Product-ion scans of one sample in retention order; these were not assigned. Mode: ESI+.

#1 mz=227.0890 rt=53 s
(227.0897,100)
(208.9444,31)
(203.9384,12)
(185.9277,9)
(63.9230,6)
(53.0277,6)

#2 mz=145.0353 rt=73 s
(122.0192,100)
(121.9662,12)
(84.9597,12)
(126.9552,6)
(97.0079,5)
(117.0700,5)
(104.0088,4)
(118.9675,2)
(78.9972,2)
(55.9348,1)
(90.9478,1)
(116.9654,1)
(91.0542,1)
(62.9295,1)
(103.9557,1)
(131.8705,1)
(86.9499,1)

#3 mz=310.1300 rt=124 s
(138.0220,100)
(120.0120,5)
(197.0087,4)
(249.1870,3)
(170.8423,3)
(188.1935,3)
(60.0921,2)

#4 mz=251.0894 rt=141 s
(138.0219,100)
(251.0892,33)
(120.0117,6)
(84.9597,3)

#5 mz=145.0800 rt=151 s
(122.0192,100)
(117.0698,15)
(84.9598,12)
(121.9661,7)
(97.0076,5)
(104.0086,5)
(91.0541,3)
(115.0541,3)
(78.9973,2)
(128.0494,1)
(60.9869,1)
(102.9701,1)

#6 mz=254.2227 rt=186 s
(254.2224,100)
(153.1386,23)
(170.1653,12)
(136.1118,2)
(72.0813,2)

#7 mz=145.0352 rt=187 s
(122.0192,100)
(117.0698,17)
(84.9598,9)
(121.9661,7)
(97.0077,5)
(115.0544,5)
(104.0087,4)
(91.0543,3)
(105.0698,2)
(130.0778,2)
(145.0354,2)
(118.0652,2)
(78.9972,1)
(102.9702,1)

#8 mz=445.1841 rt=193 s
(445.1791,100)
(87.0441,17)
(131.0698,2)
(427.1696,2)
(133.9664,2)
(61.0661,2)
(62.0083,2)

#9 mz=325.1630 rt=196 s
(325.1620,100)
(163.0390,12)
(151.0751,10)
(163.1119,10)
(135.0437,7)
(147.0433,7)
(149.0607,7)
(86.0967,7)
(176.1562,6)
(200.7873,6)
(225.1591,6)
(91.0542,6)
(83.9402,5)

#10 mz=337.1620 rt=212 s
(337.1594,100)
(104.1070,13)
(184.0727,10)
(240.0980,7)
(142.1196,7)
(313.9075,6)
(101.9102,6)
(109.0720,5)

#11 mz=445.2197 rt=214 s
(101.0473,100)
(377.6836,87)
(205.9632,87)
(57.0190,63)

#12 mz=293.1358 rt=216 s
(293.1357,100)
(243.1007,6)
(275.1241,5)
(157.1004,4)
(95.0491,4)
(183.0798,4)
(193.7729,4)
(71.9701,3)

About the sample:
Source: Mus musculus
MS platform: Q Exactive
Study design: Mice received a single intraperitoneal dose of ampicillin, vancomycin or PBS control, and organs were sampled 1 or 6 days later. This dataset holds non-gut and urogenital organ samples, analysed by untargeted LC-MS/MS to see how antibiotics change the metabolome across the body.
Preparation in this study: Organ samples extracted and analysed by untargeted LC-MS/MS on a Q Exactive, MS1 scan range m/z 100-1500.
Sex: female
Material: heart
Data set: ABX 3D Mouse Plates 22-28
Accession: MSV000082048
